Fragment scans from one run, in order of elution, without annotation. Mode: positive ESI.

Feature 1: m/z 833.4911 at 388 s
{(437.248 | 4);(437.211 | 2);(436.249 | 20);(435.246 | 100);(423.238 | 3);(422.234 | 18);(421.230 | 96);(335.156 | 6);(322.148 | 2);(321.142 | 20);(221.055 | 5);(203.043 | 2);(199.073 | 1);(184.074 | 4);(146.981 | 6)}

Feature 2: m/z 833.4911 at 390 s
{(437.252 | 3);(436.250 | 20);(435.246 | 100);(423.238 | 3);(422.233 | 20);(421.230 | 97);(336.159 | 1);(335.158 | 8);(322.145 | 2);(321.142 | 16);(221.053 | 3);(203.043 | 2);(199.073 | 1);(184.072 | 4);(146.981 | 5)}

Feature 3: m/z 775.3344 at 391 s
{(423.235 | 3);(422.235 | 20);(421.230 | 100);(377.206 | 5);(375.248 | 2);(322.146 | 2);(321.142 | 17);(221.054 | 4);(203.043 | 2);(184.073 | 3);(146.981 | 5)}

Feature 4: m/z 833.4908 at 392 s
{(437.253 | 3);(436.250 | 20);(435.246 | 100);(423.237 | 3);(422.234 | 20);(421.230 | 99);(336.162 | 1);(335.156 | 7);(322.146 | 2);(321.142 | 15);(221.053 | 3);(203.044 | 2);(184.073 | 2);(146.981 | 6)}

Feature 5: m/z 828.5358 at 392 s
{(435.247 | 100);(421.231 | 94);(414.270 | 12);(413.265 | 66);(413.193 | 4);(400.252 | 14);(399.248 | 76);(335.155 | 8);(321.143 | 19);(314.181 | 6);(313.174 | 32);(300.162 | 9);(299.160 | 81);(243.099 | 12);(225.086 | 4);(221.057 | 4);(213.087 | 16);(200.076 | 6);(199.073 | 84);(184.072 | 11);(146.981 | 7);(143.011 | 8)}

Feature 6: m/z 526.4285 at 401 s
{(524.375 | 5);(524.315 | 2);(510.411 | 2);(509.404 | 3);(506.361 | 2);(342.304 | 2);(341.304 | 10);(337.196 | 4);(328.198 | 1);(327.198 | 6);(283.176 | 2);(258.110 | 3);(239.148 | 2);(221.139 | 3);(216.980 | 2);(185.075 | 8);(184.074 | 100);(177.111 | 8);(135.084 | 2);(133.085 | 13);(125.001 | 5);(104.106 | 13)}

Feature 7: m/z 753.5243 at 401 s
{(751.520 | 1);(422.236 | 2);(421.232 | 12);(357.287 | 3);(356.284 | 21);(355.280 | 100);(321.142 | 2);(184.072 | 46)}

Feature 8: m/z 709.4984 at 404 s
{(707.488 | 5);(423.237 | 3);(422.233 | 19);(421.230 | 100);(355.281 | 2);(322.147 | 2);(321.142 | 15);(311.254 | 1);(221.054 | 3);(203.044 | 2);(185.077 | 1);(184.073 | 20);(146.982 | 4)}

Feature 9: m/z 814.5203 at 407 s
{(422.237 | 2);(421.230 | 100);(413.317 | 2);(401.248 | 2);(400.253 | 10);(399.248 | 50);(321.142 | 15);(300.164 | 6);(299.160 | 46);(243.097 | 2);(225.092 | 1);(221.054 | 2);(203.042 | 2);(200.075 | 2);(199.073 | 42);(185.079 | 2);(184.072 | 17);(146.982 | 4);(143.009 | 2);(101.094 | 1)}

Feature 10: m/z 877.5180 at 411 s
{(481.341 | 4);(481.306 | 5);(480.274 | 23);(479.276 | 81);(479.155 | 6);(477.274 | 4);(472.302 | 6);(465.287 | 5);(437.211 | 10);(422.230 | 22);(421.230 | 100);(355.117 | 5);(322.160 | 4);(321.141 | 44);(319.126 | 4);(305.113 | 5);(221.053 | 7);(203.044 | 4);(199.069 | 4);(185.078 | 6);(184.072 | 38);(146.986 | 9)}

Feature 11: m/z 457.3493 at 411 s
{(457.348 | 100);(455.312 | 1);(455.265 | 1);(455.224 | 1);(396.196 | 1);(394.245 | 1);(338.173 | 1);(299.163 | 1);(235.185 | 1);(234.185 | 6);(205.123 | 6);(191.141 | 17);(191.092 | 1);(189.130 | 1);(184.071 | 1);(163.109 | 1);(149.057 | 1);(135.080 | 2)}

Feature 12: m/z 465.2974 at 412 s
{(465.296 | 100);(439.217 | 3);(412.280 | 6);(365.169 | 4);(346.236 | 3);(338.250 | 3);(337.254 | 14);(319.238 | 5);(311.198 | 2);(265.083 | 5);(231.174 | 3);(227.135 | 4);(213.157 | 4);(209.130 | 4);(205.118 | 3);(199.151 | 6);(191.142 | 3);(185.115 | 7);(159.106 | 2);(147.104 | 2);(146.981 | 3);(119.084 | 4)}

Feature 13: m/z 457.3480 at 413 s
{(457.348 | 100);(455.344 | 1);(455.315 | 1);(455.215 | 3);(454.213 | 2);(235.189 | 2);(234.185 | 10);(223.039 | 1);(222.034 | 1);(205.124 | 2);(195.038 | 1);(194.047 | 1);(193.042 | 2);(191.138 | 2);(189.128 | 1);(184.076 | 1);(181.028 | 1);(163.094 | 1);(162.090 | 1);(158.070 | 1);(157.061 | 1)}

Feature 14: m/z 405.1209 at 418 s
{(405.122 | 100);(403.223 | 14);(402.408 | 11);(373.189 | 12);(359.186 | 12);(351.150 | 12);(347.176 | 13);(346.236 | 49);(335.169 | 18);(335.140 | 17);(334.129 | 11);(333.146 | 22);(331.143 | 18);(300.226 | 13);(285.145 | 16);(188.105 | 14);(184.074 | 42);(174.089 | 14);(163.016 | 27);(136.995 | 11);(133.080 | 11);(125.002 | 21)}

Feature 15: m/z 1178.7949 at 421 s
{(784.575 | 3);(783.563 | 5);(782.562 | 17);(781.553 | 52);(780.550 | 100);(780.343 | 3);(778.537 | 1);(758.574 | 1);(724.494 | 1);(723.493 | 4);(722.481 | 12);(721.478 | 27);(599.494 | 2);(598.486 | 6);(597.483 | 14);(576.515 | 1);(575.506 | 3);(184.073 | 12);(146.981 | 8)}

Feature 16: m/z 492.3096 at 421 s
{(492.308 | 14);(448.322 | 18);(446.298 | 20);(422.230 | 15);(421.230 | 19);(421.204 | 13);(405.283 | 14);(390.246 | 17);(349.215 | 19);(349.186 | 12);(302.170 | 15);(297.170 | 19);(296.165 | 26);(270.183 | 20);(258.183 | 23);(227.146 | 43);(215.139 | 15);(214.123 | 50);(200.109 | 18);(191.138 | 25);(184.073 | 100);(165.088 | 28)}

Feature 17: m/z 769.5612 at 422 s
{(760.586 | 1);(760.526 | 1);(759.571 | 5);(758.566 | 10);(723.483 | 2);(722.489 | 2);(722.454 | 2);(721.479 | 6);(598.489 | 2);(597.482 | 6);(576.499 | 1);(575.503 | 2);(422.230 | 1);(421.229 | 7);(399.246 | 1);(371.301 | 2);(370.299 | 7);(369.296 | 33);(186.078 | 1);(185.077 | 7);(184.073 | 100);(146.981 | 7)}

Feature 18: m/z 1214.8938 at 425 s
{(806.541 | 3);(785.587 | 2);(784.583 | 6);(783.573 | 5);(782.567 | 16);(781.553 | 56);(781.404 | 3);(780.550 | 100);(780.371 | 3);(761.564 | 3);(760.591 | 2);(759.579 | 4);(758.569 | 3);(723.497 | 4);(722.487 | 5);(721.475 | 21);(599.502 | 2);(598.483 | 3);(597.490 | 9);(575.494 | 2);(184.074 | 29);(146.980 | 4)}

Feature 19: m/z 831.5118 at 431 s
{(771.484 | 1);(648.507 | 1);(647.497 | 2);(437.211 | 2);(435.270 | 2);(434.272 | 7);(433.267 | 35);(423.238 | 3);(422.236 | 22);(421.230 | 100);(322.143 | 6);(321.142 | 41);(221.054 | 5);(203.044 | 3);(185.075 | 2);(184.073 | 29);(146.981 | 7)}

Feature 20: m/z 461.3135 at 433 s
{(419.142 | 7);(406.260 | 11);(405.251 | 20);(349.183 | 23);(346.241 | 14);(331.301 | 11);(284.188 | 17);(283.179 | 100);(272.176 | 6);(271.178 | 54);(253.135 | 7);(234.174 | 6);(227.117 | 50);(216.125 | 10);(215.113 | 20);(192.147 | 6);(191.141 | 67);(189.122 | 15);(163.110 | 15);(161.097 | 6);(135.078 | 15);(121.072 | 20)}

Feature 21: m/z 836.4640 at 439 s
{(441.218 | 7);(440.216 | 34);(439.221 | 32);(438.218 | 100);(422.237 | 2);(421.234 | 5);(400.248 | 2);(399.250 | 11);(300.166 | 2);(299.160 | 11);(199.074 | 11);(185.080 | 1);(184.073 | 20)}

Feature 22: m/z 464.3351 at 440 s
{(462.301 | 1);(461.335 | 1);(412.280 | 2);(365.164 | 1);(348.232 | 2);(347.238 | 23);(346.234 | 100);(346.133 | 2);(337.259 | 2);(301.230 | 3);(300.230 | 11);(276.156 | 6);(275.150 | 7);(247.165 | 3);(229.139 | 2);(213.160 | 2);(209.129 | 2);(191.142 | 1);(185.112 | 2);(184.072 | 1);(158.084 | 2);(147.122 | 1)}

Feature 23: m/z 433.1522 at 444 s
{(433.147 | 58);(431.295 | 11);(430.353 | 8);(361.258 | 8);(360.260 | 10);(360.223 | 15);(339.242 | 6);(323.261 | 6);(313.188 | 7);(270.154 | 26);(269.149 | 100);(262.150 | 9);(262.127 | 14);(229.191 | 8);(227.134 | 6);(204.133 | 6);(201.165 | 15);(187.145 | 7);(186.115 | 6);(185.113 | 58);(184.058 | 7);(161.136 | 13)}

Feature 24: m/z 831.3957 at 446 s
{(647.503 | 2);(425.287 | 2);(423.231 | 4);(422.235 | 21);(421.230 | 100);(322.144 | 2);(321.142 | 13);(221.055 | 2);(203.043 | 1);(184.073 | 21);(146.980 | 5)}

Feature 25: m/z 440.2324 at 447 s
{(440.232 | 59);(438.219 | 4);(422.225 | 1);(235.186 | 16);(234.184 | 100);(219.174 | 2);(209.059 | 1);(208.068 | 4);(207.058 | 7);(206.073 | 21);(189.048 | 5);(181.058 | 6);(180.066 | 2);(179.062 | 22);(165.047 | 3);(165.025 | 1);(163.096 | 5);(163.030 | 2);(162.089 | 4);(127.012 | 8);(126.018 | 2);(125.015 | 24)}

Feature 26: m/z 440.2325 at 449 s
{(440.232 | 38);(438.299 | 100);(420.205 | 2);(382.230 | 4);(261.161 | 5);(260.162 | 20);(248.161 | 3);(235.189 | 10);(234.183 | 58);(231.176 | 4);(219.174 | 5);(219.130 | 5);(209.058 | 4);(207.057 | 4);(206.068 | 10);(181.061 | 3);(180.066 | 3);(179.061 | 13);(163.096 | 4);(162.090 | 3);(127.011 | 6);(125.014 | 11)}

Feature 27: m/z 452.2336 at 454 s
{(452.234 | 100);(450.307 | 27);(449.300 | 47);(436.224 | 6);(435.216 | 11);(434.224 | 16);(424.235 | 4);(407.217 | 11);(394.237 | 8);(393.195 | 8);(340.108 | 20);(339.271 | 4);(322.101 | 4);(297.226 | 5);(295.086 | 5);(272.197 | 5);(271.206 | 9);(248.203 | 10);(234.195 | 5);(233.191 | 11);(220.052 | 6);(163.030 | 4)}

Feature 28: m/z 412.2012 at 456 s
{(412.200 | 26);(410.185 | 18);(207.156 | 15);(207.052 | 3);(206.153 | 100);(206.074 | 7);(205.144 | 4);(205.042 | 5);(191.130 | 3);(190.122 | 13);(181.060 | 3);(179.048 | 10);(178.049 | 2);(177.045 | 20);(176.106 | 8);(170.072 | 5);(150.092 | 6);(143.082 | 2);(142.076 | 10);(141.067 | 3);(127.010 | 3);(125.015 | 16)}

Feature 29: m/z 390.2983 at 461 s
{(390.298 | 100);(351.175 | 1);(345.298 | 7);(344.291 | 25);(344.221 | 1);(318.211 | 1);(318.188 | 1);(305.194 | 2);(304.190 | 2);(291.236 | 1);(278.171 | 1);(275.234 | 1);(272.202 | 2);(270.157 | 4);(269.152 | 1);(269.133 | 1);(219.159 | 2);(218.154 | 7);(218.113 | 1);(205.158 | 1);(204.144 | 1);(184.074 | 2)}

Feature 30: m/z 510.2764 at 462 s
{(510.274 | 7);(507.338 | 5);(453.219 | 6);(452.213 | 37);(451.219 | 30);(450.217 | 100);(434.208 | 6);(433.219 | 9);(432.200 | 21);(424.220 | 13);(423.227 | 11);(422.225 | 33);(422.158 | 5);(394.234 | 16);(361.126 | 4);(283.266 | 5);(256.263 | 5);(247.185 | 12);(246.183 | 59);(204.056 | 5);(177.048 | 12);(175.100 | 6)}

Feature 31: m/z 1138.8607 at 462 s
{(784.568 | 1);(783.561 | 4);(782.560 | 16);(781.555 | 46);(780.551 | 100);(723.486 | 4);(722.484 | 11);(721.477 | 26);(599.498 | 2);(598.489 | 4);(597.487 | 12);(597.375 | 1);(576.516 | 1);(575.504 | 3);(184.072 | 4);(146.981 | 7)}

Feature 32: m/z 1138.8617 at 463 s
{(806.554 | 1);(783.567 | 4);(782.564 | 16);(782.437 | 2);(781.555 | 53);(781.337 | 1);(780.551 | 100);(780.394 | 5);(759.570 | 1);(758.567 | 2);(742.539 | 1);(723.491 | 4);(722.477 | 13);(721.477 | 35);(721.339 | 2);(599.489 | 2);(598.489 | 7);(597.485 | 15);(575.503 | 3);(465.238 | 1);(184.072 | 9);(146.982 | 12)}

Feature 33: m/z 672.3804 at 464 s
{(672.379 | 100);(614.360 | 10);(614.314 | 5);(613.370 | 7);(613.334 | 8);(612.365 | 21);(560.242 | 10);(502.234 | 7);(500.235 | 9);(437.344 | 6);(421.220 | 6);(406.191 | 16);(388.111 | 8);(326.217 | 7);(325.209 | 10);(319.132 | 6);(232.178 | 6);(231.177 | 18);(219.165 | 13);(213.087 | 6);(184.074 | 6);(161.095 | 10)}

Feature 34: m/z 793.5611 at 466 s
{(791.548 | 1);(790.546 | 2);(784.597 | 2);(784.575 | 2);(782.558 | 3);(781.559 | 5);(780.554 | 15);(748.491 | 4);(747.496 | 7);(723.484 | 1);(722.487 | 2);(721.482 | 8);(624.502 | 3);(623.503 | 5);(598.490 | 3);(597.481 | 7);(575.491 | 1);(421.234 | 2);(186.076 | 2);(185.076 | 6);(184.072 | 100);(146.981 | 12)}

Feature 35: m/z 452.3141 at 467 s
{(452.312 | 61);(414.294 | 3);(407.314 | 4);(406.311 | 6);(394.232 | 4);(348.245 | 5);(347.240 | 19);(346.236 | 100);(321.254 | 4);(301.235 | 5);(300.230 | 22);(280.171 | 3);(276.159 | 9);(275.151 | 13);(248.178 | 3);(247.171 | 4);(234.115 | 3);(229.145 | 4);(215.183 | 2);(211.147 | 2);(201.166 | 3);(177.093 | 2)}

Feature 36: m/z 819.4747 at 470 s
{(759.488 | 1);(635.498 | 2);(635.459 | 1);(423.236 | 3);(422.235 | 20);(421.230 | 100);(322.138 | 2);(321.142 | 16);(221.056 | 2);(203.044 | 1);(185.078 | 3);(184.073 | 39);(146.982 | 6)}

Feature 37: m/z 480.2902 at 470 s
{(480.291 | 100);(450.247 | 1);(424.219 | 2);(419.243 | 2);(418.228 | 3);(368.263 | 2);(367.261 | 6);(361.259 | 2);(361.171 | 2);(360.252 | 6);(319.185 | 1);(314.232 | 1);(303.161 | 2);(303.127 | 1);(302.156 | 11);(293.111 | 2);(290.154 | 2);(289.175 | 2);(288.137 | 1);(262.107 | 1);(261.116 | 2);(259.098 | 1)}

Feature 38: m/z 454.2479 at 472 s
{(454.245 | 54);(452.308 | 8);(452.234 | 21);(394.238 | 4);(369.127 | 6);(346.235 | 11);(327.074 | 10);(249.203 | 18);(248.199 | 100);(208.064 | 5);(207.058 | 7);(206.071 | 17);(205.042 | 3);(179.056 | 14);(177.111 | 8);(177.046 | 12);(176.107 | 16);(163.030 | 4);(142.076 | 4);(136.072 | 4);(127.013 | 5);(125.014 | 16)}

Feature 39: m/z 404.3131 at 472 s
{(404.313 | 100);(402.399 | 2);(402.296 | 2);(359.299 | 4);(358.314 | 16);(358.254 | 2);(346.234 | 5);(341.285 | 2);(335.171 | 3);(332.233 | 2);(304.198 | 2);(302.237 | 2);(300.228 | 3);(291.231 | 2);(286.224 | 3);(275.234 | 2);(229.149 | 2);(219.146 | 3);(218.153 | 9);(215.116 | 2);(184.076 | 7);(149.092 | 2)}

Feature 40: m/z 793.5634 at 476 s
{(784.591 | 3);(782.567 | 2);(781.547 | 5);(780.549 | 12);(748.504 | 3);(747.496 | 5);(737.473 | 1);(722.485 | 2);(721.476 | 5);(624.506 | 2);(623.499 | 5);(613.489 | 1);(611.481 | 1);(601.522 | 2);(598.495 | 1);(597.487 | 4);(575.500 | 1);(185.076 | 6);(184.073 | 100);(146.982 | 9)}

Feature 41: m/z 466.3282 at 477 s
{(466.327 | 78);(421.322 | 5);(420.323 | 9);(412.274 | 2);(394.238 | 4);(367.258 | 3);(362.252 | 2);(361.255 | 22);(360.310 | 2);(360.250 | 100);(346.234 | 3);(315.248 | 3);(314.249 | 14);(290.169 | 4);(289.163 | 7);(280.166 | 4);(247.171 | 5);(246.191 | 2);(243.162 | 3);(231.176 | 2);(191.144 | 2);(161.092 | 3)}

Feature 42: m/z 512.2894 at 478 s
{(455.233 | 4);(454.232 | 28);(454.150 | 3);(453.235 | 30);(452.230 | 100);(451.224 | 11);(450.218 | 33);(395.241 | 2);(394.236 | 9);(381.150 | 2);(247.188 | 9);(246.185 | 66);(207.056 | 4);(206.072 | 9);(205.042 | 2);(189.047 | 3);(181.052 | 3);(179.062 | 7);(177.048 | 3);(176.105 | 2);(175.100 | 7);(125.013 | 4)}

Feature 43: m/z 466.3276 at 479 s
{(466.330 | 78);(420.323 | 8);(394.229 | 5);(362.263 | 4);(362.233 | 3);(361.254 | 23);(360.251 | 100);(360.144 | 5);(347.229 | 3);(346.242 | 3);(337.250 | 3);(315.247 | 4);(314.245 | 15);(314.198 | 3);(291.172 | 3);(290.174 | 14);(289.166 | 11);(280.166 | 5);(247.164 | 5);(243.170 | 3);(161.086 | 3);(119.082 | 3)}

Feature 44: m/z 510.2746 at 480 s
{(453.219 | 7);(452.218 | 36);(451.219 | 27);(450.217 | 100);(450.075 | 1);(394.231 | 3);(382.150 | 1);(380.136 | 2);(379.131 | 3);(248.189 | 1);(247.189 | 7);(246.184 | 52);(207.041 | 1);(206.044 | 1);(205.041 | 6);(204.055 | 4);(179.044 | 3);(177.046 | 11);(176.107 | 3);(175.100 | 8);(170.071 | 2);(142.076 | 4)}

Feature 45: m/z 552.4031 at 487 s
{(552.404 | 100);(550.395 | 1);(506.390 | 3);(441.280 | 3);(440.276 | 14);(394.269 | 1);(365.237 | 2);(348.240 | 3);(347.241 | 23);(346.235 | 91);(335.224 | 2);(334.235 | 7);(334.169 | 1);(301.218 | 1);(300.231 | 5);(288.224 | 1);(276.152 | 2);(275.148 | 2);(269.161 | 1);(247.163 | 1);(219.162 | 2);(184.078 | 1)}

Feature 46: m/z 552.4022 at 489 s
{(552.403 | 100);(550.389 | 2);(522.348 | 4);(519.332 | 6);(441.279 | 3);(440.274 | 12);(421.226 | 2);(348.241 | 4);(348.209 | 3);(347.239 | 23);(346.238 | 100);(335.235 | 5);(334.242 | 11);(300.238 | 3);(276.156 | 4);(247.168 | 3);(246.196 | 2);(184.085 | 2);(184.064 | 3);(159.111 | 2);(153.135 | 6);(131.092 | 2)}

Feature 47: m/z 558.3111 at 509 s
{(558.311 | 98);(556.298 | 19);(455.241 | 3);(454.233 | 3);(453.233 | 7);(452.232 | 11);(353.265 | 8);(352.263 | 27);(281.166 | 3);(280.167 | 19);(247.187 | 13);(246.185 | 100);(208.069 | 8);(207.062 | 6);(207.039 | 3);(206.072 | 19);(179.063 | 11);(177.047 | 5);(175.099 | 5);(165.048 | 3);(127.008 | 3);(125.015 | 18)}

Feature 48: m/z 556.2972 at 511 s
{(556.294 | 77);(554.400 | 4);(554.339 | 4);(553.399 | 4);(452.215 | 9);(451.199 | 5);(450.217 | 16);(353.261 | 5);(352.263 | 23);(281.176 | 7);(280.173 | 15);(247.187 | 14);(246.185 | 100);(246.130 | 5);(206.066 | 4);(205.043 | 6);(204.056 | 7);(179.041 | 10);(177.045 | 26);(176.103 | 5);(175.100 | 7);(142.074 | 7)}

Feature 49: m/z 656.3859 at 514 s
{(656.385 | 100);(639.371 | 3);(638.376 | 2);(628.386 | 3);(547.261 | 3);(546.256 | 12);(545.266 | 11);(544.259 | 31);(452.345 | 3);(452.218 | 7);(451.222 | 7);(450.216 | 23);(440.218 | 3);(439.222 | 4);(438.216 | 12);(433.199 | 2);(432.206 | 2);(432.136 | 4);(422.226 | 6);(246.182 | 7);(219.174 | 16);(204.057 | 3)}

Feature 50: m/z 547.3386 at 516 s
{(547.343 | 3);(545.410 | 3);(394.245 | 1);(346.235 | 1);(311.175 | 1);(310.184 | 2);(281.110 | 1);(271.167 | 3);(270.155 | 23);(270.101 | 2);(269.151 | 100);(269.048 | 3);(199.058 | 1);(198.066 | 2);(153.125 | 1)}

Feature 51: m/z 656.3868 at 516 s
{(656.390 | 100);(545.256 | 20);(544.258 | 22);(544.154 | 7);(541.364 | 15);(541.316 | 8);(539.326 | 13);(485.308 | 10);(452.210 | 18);(450.219 | 33);(438.229 | 9);(434.128 | 7);(432.146 | 9);(405.246 | 8);(394.242 | 9);(346.231 | 18);(246.182 | 19);(234.185 | 11);(231.164 | 9);(219.171 | 22);(184.075 | 11);(144.141 | 8)}

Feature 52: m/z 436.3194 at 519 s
{(436.316 | 4);(369.272 | 1);(369.246 | 2);(368.265 | 22);(367.261 | 100);(367.168 | 3);(339.274 | 1);(312.202 | 4);(311.198 | 19);(283.207 | 2);(255.138 | 5);(243.171 | 2);(241.121 | 1);(227.130 | 2);(215.140 | 2);(201.131 | 1);(192.149 | 1);(191.141 | 3);(187.113 | 1);(177.127 | 1);(163.107 | 1);(135.078 | 2)}

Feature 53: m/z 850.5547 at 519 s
{(784.579 | 14);(783.574 | 47);(782.572 | 79);(782.444 | 7);(780.537 | 9);(725.511 | 6);(724.490 | 23);(724.412 | 8);(723.490 | 42);(668.601 | 8);(600.509 | 20);(599.500 | 56);(599.395 | 6);(578.522 | 9);(577.513 | 22);(575.502 | 6);(467.257 | 13);(421.238 | 11);(239.238 | 7);(184.072 | 66);(164.995 | 7);(146.982 | 100)}

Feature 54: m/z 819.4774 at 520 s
{(791.571 | 2);(762.535 | 2);(761.471 | 2);(723.480 | 2);(641.516 | 2);(639.528 | 1);(638.591 | 1);(638.505 | 1);(637.538 | 2);(637.486 | 2);(615.540 | 2);(423.240 | 3);(422.234 | 22);(422.165 | 1);(421.231 | 100);(321.141 | 13);(221.055 | 3);(203.044 | 1);(185.074 | 7);(184.073 | 78);(146.982 | 13);(125.000 | 1)}

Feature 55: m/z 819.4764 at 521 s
{(762.578 | 2);(761.481 | 2);(757.517 | 1);(639.525 | 1);(638.595 | 2);(638.506 | 1);(637.495 | 3);(615.525 | 1);(577.511 | 1);(423.238 | 3);(422.232 | 21);(421.230 | 100);(421.070 | 1);(322.146 | 1);(321.143 | 18);(221.050 | 2);(203.044 | 3);(186.075 | 2);(185.077 | 4);(184.073 | 76);(146.980 | 14);(124.994 | 1)}

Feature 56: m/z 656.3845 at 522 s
{(656.383 | 100);(546.250 | 1);(545.266 | 1);(544.255 | 4);(453.352 | 2);(453.231 | 2);(452.350 | 5);(452.222 | 11);(451.222 | 7);(450.218 | 23);(440.220 | 1);(438.219 | 3);(381.260 | 2);(380.256 | 5);(340.222 | 2);(247.185 | 3);(246.184 | 18);(234.186 | 2);(206.074 | 3);(205.044 | 2);(204.058 | 2);(177.047 | 4)}

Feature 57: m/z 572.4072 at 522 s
{(572.410 | 8);(385.285 | 1);(369.271 | 1);(368.263 | 16);(367.259 | 47);(362.254 | 1);(327.248 | 2);(313.210 | 2);(312.201 | 14);(311.199 | 100);(311.112 | 2);(208.151 | 1);(207.156 | 14);(206.153 | 88);(191.144 | 2);(190.127 | 4);(189.126 | 14);(171.118 | 1);(161.131 | 3);(147.117 | 1);(135.118 | 3);(133.101 | 1)}

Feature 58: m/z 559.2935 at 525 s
{(559.293 | 100);(557.422 | 6);(557.361 | 6);(556.399 | 7);(556.344 | 6);(517.333 | 7);(501.339 | 5);(422.237 | 6);(421.229 | 7);(342.266 | 6);(341.264 | 21);(331.295 | 7);(327.158 | 5);(322.138 | 6);(311.257 | 6);(311.220 | 10);(269.148 | 23);(246.184 | 7);(225.105 | 5);(206.074 | 8);(191.138 | 6);(164.107 | 5)}

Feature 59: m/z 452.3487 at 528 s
{(394.236 | 7);(369.266 | 2);(368.264 | 28);(368.179 | 2);(367.260 | 100);(367.138 | 1);(346.228 | 2);(321.249 | 1);(312.205 | 4);(311.194 | 14);(311.123 | 2);(297.218 | 2);(255.132 | 5);(247.167 | 1);(243.162 | 2);(234.188 | 1);(219.174 | 2);(215.143 | 2);(191.144 | 6);(189.120 | 1);(165.129 | 1);(133.098 | 2)}

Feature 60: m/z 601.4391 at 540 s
{(601.439 | 16);(395.237 | 2);(394.234 | 4);(367.264 | 1);(357.285 | 2);(356.283 | 22);(355.279 | 100);(355.161 | 2);(311.194 | 1);(270.153 | 1);(269.147 | 9);(234.182 | 1)}

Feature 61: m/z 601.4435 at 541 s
{(601.444 | 16);(599.481 | 1);(599.440 | 2);(599.314 | 1);(487.320 | 2);(413.317 | 2);(395.236 | 1);(394.235 | 5);(394.175 | 1);(385.285 | 1);(357.281 | 3);(356.282 | 23);(355.280 | 100);(353.261 | 1);(271.154 | 1);(270.151 | 4);(269.148 | 10);(234.187 | 1);(219.176 | 3)}

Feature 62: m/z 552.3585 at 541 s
{(552.359 | 100);(550.345 | 40);(550.243 | 3);(550.211 | 3);(347.316 | 13);(347.243 | 11);(346.309 | 48);(346.236 | 35);(331.295 | 8);(288.237 | 3);(275.223 | 4);(274.215 | 27);(208.068 | 6);(207.068 | 7);(207.045 | 5);(206.076 | 12);(206.042 | 3);(179.061 | 11);(177.044 | 7);(170.072 | 3);(153.135 | 12);(125.018 | 4)}

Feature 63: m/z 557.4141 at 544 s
{(557.414 | 14);(555.465 | 3);(555.436 | 3);(555.398 | 3);(555.364 | 3);(554.575 | 2);(538.505 | 2);(387.341 | 2);(369.297 | 3);(360.256 | 4);(348.261 | 2);(322.129 | 2);(313.244 | 2);(312.255 | 14);(311.255 | 86);(311.187 | 6);(287.160 | 2);(282.259 | 2);(270.154 | 23);(269.149 | 100);(264.282 | 2);(181.055 | 2)}

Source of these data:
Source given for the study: animalia
Instrument: maXis
Preparation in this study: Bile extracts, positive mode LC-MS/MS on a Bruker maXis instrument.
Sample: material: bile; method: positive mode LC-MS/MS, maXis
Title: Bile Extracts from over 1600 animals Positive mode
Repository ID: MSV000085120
